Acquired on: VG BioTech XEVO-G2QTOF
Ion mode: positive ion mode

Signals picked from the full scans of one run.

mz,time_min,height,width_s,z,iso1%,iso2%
1298.391,4.88,7.6e2,1,1,24,-
678.228,4.88,4.4e2,1,1,53,-
1262.923,4.88,6.1e2,1,2,107,-
122.027,4.88,6.0e2,2,-,-,-
1209.365,4.88,6.0e2,1,-,-,-
562.407,4.88,7.1e2,1,-,-,-
1337.456,4.88,9.4e2,1,-,-,-
1208.361,4.88,8.1e2,1,-,-,-
1107.418,4.88,5.0e2,1,-,-,-
1284.889,4.89,9.0e2,2,2,124,-
1059.448,4.89,7.1e2,1,-,-,-
781.254,4.89,4.5e2,2,-,-,-
1275.397,4.89,5.3e2,1,-,-,-
1274.366,4.89,8.9e2,2,1,82,49
835.288,4.89,6.3e2,1,-,-,-
1208.343,4.89,6.1e2,1,1,38,39
1060.422,4.89,5.8e2,2,-,-,-
649.125,4.89,5.7e2,1,-,-,-
506.211,4.89,5.0e2,2,-,-,-
501.208,4.89,4.7e2,3,-,-,-
632.202,4.89,1.3e3,1,-,-,-
1285.894,4.89,1.0e3,2,-,-,-
1338.438,4.89,7.7e2,1,-,-,-
207.064,4.89,6.4e2,4,-,-,-
1186.545,4.89,5.1e2,3,-,-,-
1116.446,4.89,1.3e3,2,-,-,-
1286.398,4.89,7.2e2,2,-,-,-
1209.389,4.89,4.7e2,1,-,-,-
1059.423,4.90,9.4e2,1,-,-,-
781.265,4.90,6.0e2,1,-,-,-
634.237,4.90,4.8e2,1,-,-,-
1208.374,4.90,7.5e2,2,-,-,-
457.216,4.90,7.3e2,1,-,-,-
528.192,4.90,5.9e2,1,-,-,-
1276.388,4.90,5.2e2,2,-,-,-
528.198,4.90,5.4e2,2,-,-,-
1117.457,4.90,4.8e2,1,-,-,-
1209.357,4.90,4.7e2,1,-,-,-
1107.416,4.90,6.3e2,1,-,-,-
780.234,4.90,5.8e2,1,-,-,-
1298.396,4.90,4.4e2,1,-,-,-
648.145,4.91,1.1e3,2,1,67,-
632.210,4.91,6.7e2,1,-,-,-
1116.476,4.91,5.6e2,2,1,56,-
1107.396,4.91,5.6e2,1,-,-,-
609.162,4.91,4.7e2,2,-,-,-
1129.425,4.91,8.5e2,0,-,-,-
1274.380,4.91,8.1e2,1,-,-,-
662.235,4.91,4.8e2,1,-,-,-
496.171,4.92,7.4e2,1,-,-,-
483.206,4.92,6.2e2,1,1,38,-
690.241,4.92,5.6e2,1,-,-,-
1070.428,4.92,5.4e2,2,-,-,-
1233.435,4.92,4.5e2,2,1,88,-
1107.441,4.92,4.8e2,1,1,46,-
137.096,4.93,1.0e3,3,-,-,-
484.275,4.93,8.1e2,2,-,-,-
157.125,4.93,4.7e2,1,-,-,-
468.242,4.93,4.2e2,0,-,-,-
403.172,4.93,9.1e2,1,-,-,-
1070.415,4.93,6.0e2,1,1,52,32
549.123,4.93,4.4e2,1,-,-,-
690.226,4.93,9.2e2,1,-,-,-
655.167,4.93,8.6e2,2,1,21,-
163.038,4.93,4.5e2,5,-,-,-
581.209,4.93,4.4e2,2,-,-,-
555.189,4.93,5.9e2,2,-,-,-
422.188,4.94,1.1e3,2,-,-,-
111.020,4.94,6.9e2,6,-,-,-
479.185,4.94,4.3e2,2,-,-,-
763.272,4.94,5.6e2,1,1,37,-
403.175,4.94,9.8e2,2,-,-,-
1106.423,4.94,5.1e2,0,-,-,-
497.171,4.94,5.3e2,1,-,-,-
581.200,4.94,5.1e2,2,-,-,-
631.202,4.94,4.6e2,1,-,-,-
325.115,4.94,8.0e2,2,-,-,-
545.202,4.94,7.4e2,2,-,-,-
836.276,4.94,7.0e2,1,-,-,-
534.143,4.94,5.0e2,1,-,-,-
655.158,4.95,4.9e2,1,-,-,-
503.207,4.95,4.7e2,1,-,-,-
157.122,4.95,8.9e2,3,-,-,-
1105.424,4.95,5.8e2,1,-,-,-
836.268,4.96,1.3e3,1,-,-,-
621.243,4.96,7.3e2,1,1,58,-
632.281,4.96,5.9e2,3,-,-,-
137.097,4.96,4.7e2,1,-,-,-
509.180,4.97,5.3e2,3,-,-,-
648.284,4.97,4.3e2,1,1,55,-
193.159,4.97,4.3e2,2,-,-,-
519.195,4.97,5.4e2,1,-,-,-
622.247,4.98,5.2e2,1,-,-,-
652.312,4.98,4.3e2,1,-,-,-
660.241,4.98,6.5e2,1,-,-,-
111.022,4.98,6.1e2,1,-,-,-
678.268,4.98,1.1e3,2,1,47,-
110.020,4.98,5.2e2,1,-,-,-
662.241,4.98,4.8e2,1,1,68,-
660.253,4.98,4.7e2,2,-,-,-
573.295,4.98,4.4e2,2,-,-,-
250.189,4.98,5.7e2,2,-,-,-
459.226,4.99,7.5e2,1,-,-,-
621.253,4.99,8.9e2,1,-,-,-
836.271,4.99,6.5e2,1,-,-,-
662.228,4.99,5.2e2,1,-,-,-
211.169,4.99,1.1e3,4,1,17,-
459.220,4.99,7.9e2,3,1,28,-
411.237,5.00,1.1e3,3,1,19,-
836.280,5.00,6.4e2,1,1,34,-
439.195,5.00,6.5e2,3,-,-,-
589.137,5.00,5.2e2,1,-,-,-
181.084,5.01,9.0e2,2,-,-,-
610.164,5.01,5.5e2,1,-,-,-
546.213,5.01,5.1e2,1,-,-,-
492.166,5.01,4.9e2,1,-,-,-
411.243,5.01,4.9e2,2,-,-,-
662.248,5.01,4.8e2,2,-,-,-
630.267,5.02,7.9e2,1,-,-,-
1169.330,5.02,5.9e2,1,1,112,-
215.112,5.02,5.4e2,1,-,-,-
780.272,5.02,4.5e2,1,-,-,-
646.271,5.02,4.4e2,1,-,-,-
439.189,5.02,5.7e2,1,-,-,-
649.205,5.02,6.3e2,1,-,-,-
1403.380,5.02,5.0e2,1,-,-,-
181.122,5.02,5.3e2,2,-,-,-
511.188,5.02,8.4e2,1,-,-,-
492.178,5.02,5.0e2,1,-,-,-
307.260,5.02,5.3e2,1,-,-,-
1401.401,5.03,1.4e3,3,1,70,-
1170.328,5.03,5.9e2,1,-,-,-
780.245,5.03,5.6e2,1,-,-,-
209.151,5.03,5.5e2,2,-,-,-
630.257,5.03,4.5e2,1,-,-,-
1071.388,5.03,4.9e2,2,-,-,-
511.178,5.03,7.7e2,1,-,-,-
1153.339,5.03,7.1e2,2,-,-,-
1171.360,5.03,5.4e2,1,-,-,-
1251.317,5.04,9.4e2,2,-,-,-
471.271,5.04,9.8e2,1,-,-,-
1171.342,5.04,6.9e2,0,-,-,-
307.257,5.04,4.7e2,1,-,-,-
175.148,5.04,4.6e2,3,-,-,-
1251.299,5.04,1.1e3,3,-,-,-
589.138,5.04,9.3e2,4,-,-,-
1153.360,5.04,5.6e2,2,-,-,-
779.284,5.04,5.2e2,1,-,-,-
620.271,5.04,4.8e2,1,-,-,-
586.246,5.04,1.4e3,1,-,-,-
1153.318,5.04,4.7e2,1,-,-,-
648.176,5.05,7.9e2,1,-,-,-
666.186,5.05,7.4e2,3,-,-,-
482.192,5.05,4.6e2,1,1,40,-
435.253,5.05,1.2e3,2,-,-,-
1251.339,5.05,6.6e2,2,-,-,-
1252.319,5.05,4.2e2,3,-,-,-
646.264,5.05,5.8e2,3,1,34,-
323.258,5.05,5.3e2,1,-,-,-
648.222,5.05,7.2e2,1,-,-,-
249.182,5.05,4.4e2,1,-,-,-
453.264,5.06,1.4e3,2,-,-,-
471.274,5.06,1.4e3,3,1,29,-
586.254,5.06,1.4e3,1,-,-,-
1251.324,5.06,7.0e2,2,-,-,-
284.126,5.06,4.8e2,1,-,-,-
620.284,5.06,4.6e2,1,-,-,-
511.185,5.06,9.6e2,1,-,-,-
335.110,5.06,8.4e2,2,-,-,-
706.199,5.06,4.7e2,0,-,-,-
497.172,5.06,4.3e2,1,-,-,-
359.279,5.06,8.0e2,2,1,30,-
1171.361,5.06,6.0e2,2,-,-,-
587.246,5.06,5.3e2,1,-,-,-
249.147,5.06,1.1e3,2,-,-,-
666.194,5.06,6.6e2,1,-,-,-
651.335,5.06,4.5e2,1,-,-,-
547.208,5.06,4.3e2,2,-,-,-
249.150,5.07,1.0e3,4,-,-,-
441.302,5.07,5.2e2,1,-,-,-
273.216,5.07,4.5e2,1,-,-,-
643.351,5.07,4.4e2,1,-,-,-
586.242,5.07,1.0e3,1,-,-,-
497.223,5.07,5.7e2,1,-,-,-
666.178,5.07,5.4e2,1,-,-,-
650.286,5.07,7.9e2,1,-,-,-
284.131,5.07,4.6e2,1,-,-,-
706.209,5.07,8.1e2,1,-,-,-
1151.322,5.08,7.4e2,1,1,44,-
468.239,5.08,1.1e3,1,-,-,-
1272.439,5.08,5.8e2,1,-,-,-
650.307,5.08,5.2e2,2,-,-,-
706.230,5.08,4.2e2,1,-,-,-
441.300,5.08,7.8e2,1,1,28,-
459.309,5.08,4.9e2,2,-,-,-
453.256,5.08,4.5e2,1,-,-,-
726.379,5.09,1.3e3,2,-,-,-
292.639,5.09,9.5e2,1,2,38,-
439.247,5.09,7.3e2,2,-,-,-
1152.362,5.09,5.9e2,1,1,48,-
